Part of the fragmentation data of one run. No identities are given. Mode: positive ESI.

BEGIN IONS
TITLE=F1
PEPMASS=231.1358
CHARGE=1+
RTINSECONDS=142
55.0554 4
72.0818 100
84.0816 5
86.0609 2
86.0973 6
128.1074 10
132.0658 14
231.1343 4
END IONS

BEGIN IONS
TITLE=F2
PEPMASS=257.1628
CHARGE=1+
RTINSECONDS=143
70.0661 16
87.0925 1
97.0767 1
112.0875 9
115.0871 1
140.0819 1
158.0926 3
168.1498 1
194.1292 2
196.1448 1
211.1558 7
214.1552 14
215.1402 1
240.1346 5
257.1610 100
END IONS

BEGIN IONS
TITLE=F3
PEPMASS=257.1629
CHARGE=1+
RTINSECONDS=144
70.0661 16
72.0818 1
84.0816 1
87.0926 1
97.0767 1
112.0875 10
115.0870 1
158.0927 3
168.1498 1
194.1299 2
196.1448 1
211.1559 7
214.1552 13
215.1397 1
239.1397 1
240.1346 4
257.1610 100
END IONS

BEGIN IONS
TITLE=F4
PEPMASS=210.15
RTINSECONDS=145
71.0501 5
84.0817 2
95.0499 5
110.0970 12
122.0968 8
139.0994 9
140.1072 100
164.0569 8
192.1385 9
210.1491 48
END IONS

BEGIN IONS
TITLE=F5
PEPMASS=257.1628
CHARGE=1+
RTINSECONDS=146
70.0661 17
84.0816 1
97.0768 1
112.0875 10
140.0821 1
158.0924 3
168.1498 1
194.1294 2
196.1445 1
211.1557 8
214.1552 14
215.1393 1
239.1393 1
240.1344 5
257.1609 100
END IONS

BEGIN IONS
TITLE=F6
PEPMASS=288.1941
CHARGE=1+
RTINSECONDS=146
70.0661 4
72.0817 4
84.0816 55
86.0972 11
101.1079 3
114.0918 25
129.1026 100
130.0866 69
141.1024 12
147.1130 57
153.1022 4
171.1129 9
189.1236 3
252.1712 20
260.1965 4
270.1815 34
288.1921 58
END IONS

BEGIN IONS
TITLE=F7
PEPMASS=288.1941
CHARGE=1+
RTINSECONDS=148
70.0662 5
72.0816 4
84.0816 58
86.0972 15
101.1080 4
114.0919 24
129.1026 100
130.0866 78
141.1023 12
147.1130 68
153.1026 3
171.1131 8
252.1711 21
260.1979 5
270.1814 38
288.1922 68
END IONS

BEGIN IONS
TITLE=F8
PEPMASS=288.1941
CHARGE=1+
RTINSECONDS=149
69.0710 3
70.0662 5
72.0817 5
84.0816 62
86.0973 14
101.1080 4
114.0918 29
129.1026 100
130.0866 77
141.1024 12
143.0819 3
147.1130 66
153.1024 4
171.1132 6
252.1707 17
260.1978 6
270.1813 39
288.1921 75
END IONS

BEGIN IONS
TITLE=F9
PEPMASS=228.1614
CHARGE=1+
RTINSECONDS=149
70.0661 2
71.0502 2
84.0817 3
95.0500 8
98.0972 19
123.0809 11
124.0761 6
126.0918 70
128.1074 3
136.0759 2
140.1072 39
150.0918 2
164.1437 5
174.1283 2
175.1120 2
192.1385 28
210.1491 37
228.1597 100
END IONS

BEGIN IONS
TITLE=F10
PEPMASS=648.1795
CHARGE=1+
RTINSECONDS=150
84.0452 21
96.0451 39
112.0398 7
116.0170 14
126.0553 75
146.0272 22
162.0221 45
162.0762 35
164.0377 50
177.9990 7
196.0101 6
206.0485 8
219.0259 11
237.0359 13
273.1087 8
279.0470 100
305.0800 7
307.0419 39
END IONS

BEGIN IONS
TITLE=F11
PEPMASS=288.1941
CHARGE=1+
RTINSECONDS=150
69.0708 4
70.0662 7
72.0818 10
84.0816 66
86.0974 15
114.0918 28
129.1026 100
130.0866 93
141.1025 17
143.0820 5
147.1130 77
171.0767 7
171.1131 5
187.1071 5
252.1713 21
260.1964 5
270.1814 48
288.1919 82
END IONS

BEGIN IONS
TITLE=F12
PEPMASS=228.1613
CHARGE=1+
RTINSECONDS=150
71.0501 2
84.0818 3
95.0499 8
98.0972 16
123.0809 7
124.0762 4
126.0918 67
127.0757 1
128.1075 2
136.0760 3
137.0838 2
140.1072 36
150.0920 2
164.1436 6
174.1279 2
192.1385 25
210.1492 34
228.1597 100
END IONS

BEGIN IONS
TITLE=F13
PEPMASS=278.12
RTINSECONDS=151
85.0405 10
107.0496 11
146.0602 14
163.0868 17
173.0714 2
174.0553 5
191.0817 51
219.0767 34
261.0872 100
END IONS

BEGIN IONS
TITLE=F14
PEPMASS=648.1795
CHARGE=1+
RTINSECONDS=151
84.0453 19
96.0451 37
112.0397 7
116.0170 14
122.0274 6
126.0553 73
146.0272 22
162.0221 40
162.0763 33
164.0377 45
177.9990 7
206.0483 10
219.0260 8
237.0365 12
273.1084 7
279.0470 100
305.0802 8
307.0418 37
END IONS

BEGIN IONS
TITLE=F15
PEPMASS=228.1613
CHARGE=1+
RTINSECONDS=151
71.0500 2
84.0817 3
95.0499 8
98.0971 16
123.0809 9
124.0762 5
126.0918 70
127.0761 2
128.1073 3
136.0759 2
137.0840 2
140.1072 34
164.1436 5
174.1278 3
192.1386 24
210.1491 35
228.1597 100
END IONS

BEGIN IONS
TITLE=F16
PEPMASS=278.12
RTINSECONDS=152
85.0405 10
107.0496 10
146.0602 15
163.0869 14
174.0553 5
191.0817 50
219.0766 38
261.0872 100
END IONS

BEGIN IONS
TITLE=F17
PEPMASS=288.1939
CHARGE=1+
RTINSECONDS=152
70.0660 14
72.0817 25
74.0611 13
84.0816 74
86.0972 23
114.0919 30
118.0869 11
127.0506 9
129.1026 100
130.0866 96
141.1023 23
143.0815 13
147.1130 81
171.0767 20
187.1080 18
252.1713 23
270.1815 43
288.1918 84
END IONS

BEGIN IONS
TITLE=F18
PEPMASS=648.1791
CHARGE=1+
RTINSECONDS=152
84.0453 20
96.0451 40
116.0170 16
126.0554 78
144.0658 6
146.0272 25
162.0222 43
162.0763 36
164.0378 54
177.9994 7
196.0102 7
206.0484 11
219.0258 10
237.0366 12
273.1082 9
279.0471 100
305.0799 7
307.0419 38
END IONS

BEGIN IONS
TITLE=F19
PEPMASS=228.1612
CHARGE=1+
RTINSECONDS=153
71.0501 2
84.0816 3
95.0499 8
98.0972 18
123.0809 8
124.0762 5
126.0918 67
128.1073 3
136.0759 2
137.0842 2
140.1073 32
150.0912 2
164.1436 5
174.1279 2
192.1385 23
210.1491 35
228.1597 100
END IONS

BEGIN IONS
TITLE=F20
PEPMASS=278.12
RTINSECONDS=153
85.0405 10
107.0497 11
146.0602 13
163.0868 15
174.0551 5
191.0818 51
219.0767 37
261.0872 100
END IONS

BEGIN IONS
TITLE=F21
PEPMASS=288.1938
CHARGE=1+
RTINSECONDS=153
70.0662 20
72.0818 54
74.0611 20
84.0817 82
86.0970 25
114.0919 24
118.0867 24
127.0504 20
129.1027 100
130.0866 94
141.1022 24
143.0817 25
147.1129 84
171.0769 34
187.1078 38
252.1714 22
270.1812 48
288.1916 80
END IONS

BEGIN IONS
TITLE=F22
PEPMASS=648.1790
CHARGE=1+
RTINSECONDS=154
84.0452 21
96.0451 42
112.0397 7
116.0169 15
126.0554 75
146.0272 24
162.0221 44
162.0763 36
164.0377 52
177.9995 9
196.0098 6
206.0483 10
219.0260 10
237.0365 13
273.1084 10
279.0470 100
305.0804 7
307.0419 37
END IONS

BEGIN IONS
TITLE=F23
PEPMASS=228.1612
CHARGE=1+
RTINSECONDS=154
71.0501 2
84.0816 3
95.0499 8
98.0972 20
123.0809 8
124.0762 5
126.0918 71
128.1074 2
136.0758 2
137.0837 1
140.1073 33
164.1436 6
174.1279 3
192.1385 24
210.1492 34
228.1597 100
END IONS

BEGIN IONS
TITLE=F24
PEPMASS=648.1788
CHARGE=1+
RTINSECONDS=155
84.0453 20
96.0451 37
112.0397 7
116.0169 13
122.0273 6
126.0553 73
146.0273 24
162.0221 44
162.0763 35
164.0377 51
177.9993 7
206.0482 9
219.0255 8
237.0365 12
273.1085 9
279.0470 100
305.0804 6
307.0418 39
END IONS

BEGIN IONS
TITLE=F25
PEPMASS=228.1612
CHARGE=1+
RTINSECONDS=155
71.0501 2
84.0816 3
95.0499 9
98.0972 19
123.0808 8
124.0761 4
126.0917 72
127.0755 2
128.1074 2
136.0762 2
137.0838 2
140.1072 32
164.1438 6
174.1279 3
192.1385 24
210.1491 38
228.1597 100
END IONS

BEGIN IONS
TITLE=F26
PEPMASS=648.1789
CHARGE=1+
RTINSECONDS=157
84.0452 20
96.0451 43
112.0399 7
116.0170 15
122.0276 7
126.0553 81
146.0272 23
162.0221 48
162.0762 35
164.0377 56
177.9987 7
206.0487 8
219.0257 8
237.0365 13
273.1085 9
279.0470 100
305.0801 8
307.0420 35
END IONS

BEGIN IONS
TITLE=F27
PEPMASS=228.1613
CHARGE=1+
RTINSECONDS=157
71.0501 2
84.0816 3
95.0499 9
98.0971 19
123.0809 8
124.0762 4
126.0917 73
128.1075 3
136.0760 2
137.0840 2
140.1071 33
164.1436 6
174.1279 3
192.1384 25
210.1490 37
228.1596 100
END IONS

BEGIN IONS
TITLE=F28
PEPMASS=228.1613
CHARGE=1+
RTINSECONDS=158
71.0500 2
84.0816 3
95.0499 9
98.0972 20
123.0808 8
124.0762 5
126.0917 74
128.1075 3
136.0760 2
137.0838 2
140.1072 31
150.0916 2
164.1437 6
174.1277 3
192.1385 24
210.1492 36
228.1597 100
END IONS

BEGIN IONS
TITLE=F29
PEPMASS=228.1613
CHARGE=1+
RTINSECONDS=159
71.0500 2
84.0816 3
95.0499 9
98.0971 19
123.0808 8
124.0762 4
126.0917 70
128.1074 2
136.0762 2
137.0837 2
140.1072 32
164.1438 5
174.1278 3
192.1385 25
210.1491 35
228.1597 100
END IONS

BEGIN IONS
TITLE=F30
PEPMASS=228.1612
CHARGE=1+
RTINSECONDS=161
71.0502 2
84.0817 3
95.0499 9
98.0971 21
123.0809 9
124.0761 5
126.0917 74
128.1071 2
136.0760 2
137.0837 2
140.1072 32
150.0917 2
164.1435 6
174.1277 2
192.1384 25
210.1491 34
228.1597 100
END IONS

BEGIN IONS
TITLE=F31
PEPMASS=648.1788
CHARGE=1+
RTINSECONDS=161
84.0454 19
96.0450 39
116.0170 18
126.0554 76
144.0661 6
146.0273 29
162.0223 40
162.0763 40
164.0378 55
177.9996 4
196.0101 5
206.0489 10
219.0259 5
237.0364 12
273.1086 6
279.0470 100
305.0803 5
307.0420 34
END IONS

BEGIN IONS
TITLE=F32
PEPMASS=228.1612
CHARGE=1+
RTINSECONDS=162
71.0501 2
84.0816 2
95.0499 9
98.0972 20
123.0808 8
124.0762 5
126.0917 75
128.1074 2
136.0760 2
137.0838 2
140.1072 32
150.0914 2
164.1437 6
174.1280 3
192.1384 26
210.1491 37
228.1597 100
END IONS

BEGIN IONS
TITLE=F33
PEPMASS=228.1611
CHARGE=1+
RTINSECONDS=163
71.0500 2
84.0816 2
95.0499 10
98.0972 19
123.0808 8
124.0761 4
126.0917 77
128.1075 3
136.0761 2
140.1072 32
164.1438 6
174.1280 2
192.1385 27
210.1491 36
228.1597 100
END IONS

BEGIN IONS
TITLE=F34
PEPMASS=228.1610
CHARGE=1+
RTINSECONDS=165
71.0501 2
84.0818 2
95.0499 9
98.0972 20
123.0809 8
124.0762 5
126.0918 72
128.1074 3
136.0760 2
140.1073 31
150.0919 2
164.1437 6
174.1281 2
192.1386 25
210.1492 35
228.1598 100
END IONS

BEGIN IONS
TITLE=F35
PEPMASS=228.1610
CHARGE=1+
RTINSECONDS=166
71.0501 2
84.0816 2
95.0499 9
98.0971 18
123.0808 9
124.0760 4
126.0917 70
128.1075 3
136.0760 2
137.0838 2
140.1072 30
150.0919 2
164.1436 6
174.1282 3
192.1385 24
210.1491 35
228.1597 100
END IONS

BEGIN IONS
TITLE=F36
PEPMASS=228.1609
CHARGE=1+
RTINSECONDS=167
71.0502 2
84.0817 3
95.0499 9
98.0972 21
123.0809 7
124.0762 5
126.0918 77
128.1073 3
136.0761 2
140.1072 32
164.1438 6
174.1281 3
192.1385 25
210.1492 36
228.1597 100
END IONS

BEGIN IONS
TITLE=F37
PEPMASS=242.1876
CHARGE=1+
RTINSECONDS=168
84.0817 7
86.0973 5
112.0762 3
129.1026 4
141.1025 13
197.1652 13
225.1599 100
242.1865 52
END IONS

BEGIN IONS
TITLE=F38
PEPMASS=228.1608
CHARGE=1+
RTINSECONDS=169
71.0500 2
84.0816 3
95.0499 9
98.0972 20
123.0809 9
124.0761 4
126.0917 75
128.1073 2
136.0757 2
137.0837 2
140.1072 31
150.0921 2
164.1435 6
174.1280 2
192.1385 25
210.1491 36
228.1597 100
END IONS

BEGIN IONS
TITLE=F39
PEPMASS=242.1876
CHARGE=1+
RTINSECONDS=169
84.0816 6
86.0973 4
112.0763 3
129.1026 4
141.1024 12
197.1651 14
225.1599 100
242.1864 54
END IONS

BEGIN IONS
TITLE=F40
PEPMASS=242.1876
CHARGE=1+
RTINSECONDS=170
84.0816 6
86.0973 5
112.0762 3
129.1025 4
141.1024 11
197.1651 13
225.1599 100
242.1865 52
END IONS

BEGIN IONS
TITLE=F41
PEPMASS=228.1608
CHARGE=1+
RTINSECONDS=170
71.0501 2
84.0816 3
95.0499 9
98.0972 18
123.0809 8
124.0761 5
126.0918 75
128.1074 3
136.0760 2
137.0838 2
140.1072 32
150.0921 2
164.1436 5
174.1281 2
192.1385 25
210.1492 36
228.1597 100
END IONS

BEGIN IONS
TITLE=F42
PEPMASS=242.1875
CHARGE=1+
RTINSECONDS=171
84.0816 6
86.0973 4
112.0762 2
129.1026 4
141.1025 11
169.0974 3
197.1651 13
225.1599 100
242.1865 53
END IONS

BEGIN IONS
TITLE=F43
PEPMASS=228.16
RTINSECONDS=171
71.0501 2
84.0816 3
95.0499 9
98.0972 19
123.0810 7
124.0762 4
126.0918 73
128.1075 3
136.0760 2
137.0838 2
140.1072 32
164.1436 5
174.1279 3
192.1385 24
210.1492 36
228.1597 100
END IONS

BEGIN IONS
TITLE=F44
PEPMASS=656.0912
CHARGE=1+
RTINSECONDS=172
187.9772 22
203.9719 58
229.9875 82
230.9960 31
233.9833 31
245.9821 54
257.9826 29
258.9908 32
259.9989 23
269.9839 34
277.9718 26
287.9931 100
301.9720 77
318.0034 23
336.0139 64
337.0228 25
379.0360 16
402.0246 22
END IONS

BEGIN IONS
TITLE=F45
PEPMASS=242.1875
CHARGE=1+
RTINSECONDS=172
84.0816 7
86.0972 5
112.0763 2
129.1026 4
141.1024 10
169.0974 4
197.1651 13
225.1599 100
242.1865 53
END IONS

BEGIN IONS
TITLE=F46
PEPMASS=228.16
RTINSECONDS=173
71.0500 2
84.0817 4
95.0499 9
98.0972 20
123.0809 8
124.0763 4
126.0918 76
128.1076 3
136.0761 3
140.1073 32
150.0916 2
164.1439 6
174.1279 2
192.1385 25
210.1492 37
228.1598 100
END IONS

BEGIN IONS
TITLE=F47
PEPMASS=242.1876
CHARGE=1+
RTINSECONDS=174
84.0817 7
86.0973 4
112.0763 2
113.0350 2
129.1026 4
141.1025 9
169.0975 5
197.1652 13
225.1600 100
242.1865 55
END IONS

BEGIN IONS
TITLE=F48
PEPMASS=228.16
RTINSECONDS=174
71.0501 2
84.0816 3
95.0499 9
98.0972 20
123.0809 9
124.0762 5
126.0917 73
127.0758 2
128.1073 3
136.0759 2
137.0840 2
140.1073 33
150.0921 2
164.1436 6
174.1277 3
192.1385 26
210.1491 35
228.1597 100
END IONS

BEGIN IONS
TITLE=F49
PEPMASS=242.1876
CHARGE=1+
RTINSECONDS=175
84.0816 7
86.0973 4
112.0762 2
129.1026 4
141.1025 8
169.0974 5
197.1651 13
225.1600 100
242.1865 51
END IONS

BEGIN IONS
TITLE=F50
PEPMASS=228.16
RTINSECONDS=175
71.0501 2
84.0816 3
95.0499 9
98.0972 18
123.0809 8
124.0762 5
126.0918 70
128.1073 3
136.0758 2
137.0836 2
140.1072 33
150.0914 2
164.1437 6
174.1279 2
192.1385 24
210.1491 35
228.1597 100
END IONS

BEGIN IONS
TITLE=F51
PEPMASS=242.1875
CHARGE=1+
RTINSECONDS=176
84.0817 7
86.0973 4
112.0762 2
113.0350 2
129.1026 4
141.1024 9
169.0975 5
197.1652 12
225.1600 100
242.1865 57
END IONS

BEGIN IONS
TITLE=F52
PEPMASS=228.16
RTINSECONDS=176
71.0501 3
84.0817 3
95.0499 9
98.0971 21
123.0809 9
124.0761 5
126.0917 77
127.0756 2
128.1073 2
136.0759 3
137.0835 2
140.1072 35
150.0917 2
164.1436 6
174.1274 2
192.1384 26
210.1491 37
228.1597 100
END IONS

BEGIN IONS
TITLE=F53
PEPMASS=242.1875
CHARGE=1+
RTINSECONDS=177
84.0816 7
86.0973 4
112.0765 2
113.0351 2
129.1025 4
141.1024 8
169.0974 5
197.1650 13
225.1599 100
242.1864 53
END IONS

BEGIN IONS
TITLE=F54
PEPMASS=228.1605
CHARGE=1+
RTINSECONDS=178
71.0502 2
84.0817 3
95.0499 9
98.0972 18
123.0809 8
124.0762 5
126.0918 73
128.1074 2
136.0760 2
137.0844 2
140.1072 34
150.0915 2
164.1438 6
174.1286 2
192.1385 26
210.1492 36
228.1597 100
END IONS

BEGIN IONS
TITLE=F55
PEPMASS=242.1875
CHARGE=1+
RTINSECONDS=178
84.0816 7
86.0972 4
112.0763 2
113.0349 3
129.1026 4
141.1024 8
169.0973 5
197.1650 14
225.1599 100
242.1864 56
END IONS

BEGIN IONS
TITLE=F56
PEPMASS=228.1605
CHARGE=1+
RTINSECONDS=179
70.0661 2
71.0502 2
84.0816 3
95.0498 8
98.0971 19
123.0808 9
124.0761 5
126.0917 75
128.1073 3
136.0760 2
137.0836 2
140.1072 36
150.0916 2
164.1437 6
174.1281 3
192.1385 25
210.1491 38
228.1596 100
END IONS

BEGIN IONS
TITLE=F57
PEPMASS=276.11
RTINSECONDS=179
84.0816 11
91.0548 4
112.0761 3
120.0811 8
126.0553 3
129.1025 6
138.0552 16
144.0656 4
168.0656 2
175.0867 12
186.1278 2
203.0816 6
231.1494 14
259.1442 100
END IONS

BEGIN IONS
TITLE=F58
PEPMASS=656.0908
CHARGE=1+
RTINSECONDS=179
203.9720 39
229.9869 74
233.9823 42
245.9823 62
255.9672 21
257.9830 29
258.9907 24
259.9982 29
269.9828 25
277.9726 22
287.9931 100
301.9720 79
318.0035 28
336.0149 51
378.0244 33
379.0327 25
402.0251 28
469.0638 20
END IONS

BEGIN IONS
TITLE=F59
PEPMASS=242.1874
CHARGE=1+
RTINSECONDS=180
84.0816 7
86.0973 4
112.0762 2
113.0348 2
129.1027 5
141.1024 8
169.0972 4
197.1651 14
225.1599 100
242.1864 54
END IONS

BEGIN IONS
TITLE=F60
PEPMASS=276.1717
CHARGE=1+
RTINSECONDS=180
84.0816 12
91.0548 4
112.0762 3
120.0812 9
129.1025 6
138.0551 10
144.0658 3
175.0868 13
203.0816 6
231.1492 14
259.1442 100
276.1707 39
END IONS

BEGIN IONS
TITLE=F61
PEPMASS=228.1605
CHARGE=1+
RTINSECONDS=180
71.0501 2
84.0817 4
87.0448 2
95.0499 10
98.0972 20
123.0808 9
124.0761 6
126.0917 77
127.0756 2
128.1074 3
136.0759 3
140.1072 37
164.1438 6
174.1281 3
175.0970 2
192.1384 27
210.1491 39
228.1597 100
END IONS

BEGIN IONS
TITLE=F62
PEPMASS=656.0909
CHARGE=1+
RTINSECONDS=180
203.9720 59
205.9881 28
229.9878 84
230.9954 34
233.9828 52
245.9811 68
259.9977 28
269.9825 30
277.9729 40
287.9934 100
301.9725 82
318.0045 34
336.0150 72
337.0213 16
378.0252 36
379.0345 17
402.0243 43
469.0635 31
END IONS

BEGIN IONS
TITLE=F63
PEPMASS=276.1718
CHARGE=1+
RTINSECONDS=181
84.0816 11
91.0550 4
112.0764 3
120.0812 9
129.1026 6
130.0655 2
138.0552 6
175.0869 12
203.0817 7
231.1494 14
259.1443 100
276.1708 39
END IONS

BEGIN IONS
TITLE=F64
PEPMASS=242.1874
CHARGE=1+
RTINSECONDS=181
84.0816 7
86.0972 5
112.0763 2
113.0351 2
129.1025 5
141.1024 9
169.0974 4
197.1652 13
225.1599 100
242.1864 54
END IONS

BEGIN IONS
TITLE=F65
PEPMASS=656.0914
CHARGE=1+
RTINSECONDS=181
187.9772 13
203.9731 37
229.9874 70
230.9964 33
233.9821 51
245.9821 62
257.9838 37
258.9912 14
269.9836 40
271.9987 15
277.9726 13
287.9930 100
301.9730 77
318.0026 14
336.0131 63
337.0223 13
378.0258 24
402.0268 26
END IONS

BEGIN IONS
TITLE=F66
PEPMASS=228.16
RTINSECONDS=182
71.0501 2
84.0815 4
87.0450 5
95.0499 8
98.0972 19
123.0810 9
124.0761 5
126.0917 69
128.1073 2
136.0760 2
140.1072 37
150.0919 2
164.1436 6
174.1280 2
175.0968 5
192.1384 26
210.1491 37
228.1598 100
END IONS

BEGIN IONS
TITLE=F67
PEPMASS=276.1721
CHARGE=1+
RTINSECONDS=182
84.0816 11
91.0549 3
112.0762 3
120.0812 8
129.1026 6
138.0552 3
175.0868 13
203.0818 6
231.1494 16
259.1443 100
276.1708 40
END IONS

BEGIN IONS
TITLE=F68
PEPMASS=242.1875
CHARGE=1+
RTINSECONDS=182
84.0816 7
86.0972 4
112.0763 2
113.0349 2
129.1026 4
141.1024 9
169.0974 4
197.1651 12
225.1599 100
242.1865 52
END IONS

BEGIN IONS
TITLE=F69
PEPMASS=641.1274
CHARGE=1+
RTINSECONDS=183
182.9968 5
189.0075 10
201.0072 5
213.0081 4
231.0166 24
249.0286 96
249.0530 4
267.0391 14
279.0396 13
291.0387 100
303.0390 31
321.0505 10
339.0608 16
345.0497 36
363.0599 5
393.0710 17
435.0928 6
453.0936 14
END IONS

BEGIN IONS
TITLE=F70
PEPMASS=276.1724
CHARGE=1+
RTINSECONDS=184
84.0816 12
91.0549 4
112.0761 3
120.0812 9
129.1026 8
138.0553 3
175.0868 14
186.1281 2
203.0817 6
231.1494 15
259.1443 100
276.1708 41
END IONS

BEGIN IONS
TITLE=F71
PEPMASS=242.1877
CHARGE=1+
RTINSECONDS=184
84.0816 7
86.0972 5
112.0763 3
129.1025 5
141.1024 12
169.0973 4
196.0970 4
197.1650 13
206.0811 3
224.0920 2
225.1599 100
242.1864 56
END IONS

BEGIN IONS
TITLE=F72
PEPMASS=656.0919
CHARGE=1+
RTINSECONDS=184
203.9717 53
215.9713 14
229.9883 76
230.9957 32
233.9819 42
245.9821 55
258.9906 28
269.9824 30
277.9731 26
287.9930 100
301.9726 73
318.0029 14
336.0150 64
337.0239 24
378.0260 27
379.0322 24
402.0264 25
469.0660 22
END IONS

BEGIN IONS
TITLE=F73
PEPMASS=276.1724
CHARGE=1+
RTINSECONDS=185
84.0817 11
91.0550 3
112.0763 2
120.0813 9
129.1025 6
138.0551 4
175.0869 12
203.0817 7
231.1494 14
259.1443 100
276.1709 38
END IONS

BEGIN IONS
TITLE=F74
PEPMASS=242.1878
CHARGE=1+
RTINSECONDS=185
84.0816 7
86.0972 5
112.0763 3
129.1025 4
141.1025 13
169.0974 3
196.0964 4
197.1652 13
206.0814 5
224.0920 3
225.1599 100
242.1865 54
END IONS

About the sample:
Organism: Streptomyces coelicolor
MS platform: Diones UltiMate 3000
Preparation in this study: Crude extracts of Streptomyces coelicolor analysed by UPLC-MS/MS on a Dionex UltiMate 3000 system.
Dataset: Streptomyces data August 2019
Keywords: Streptomyces
Accession: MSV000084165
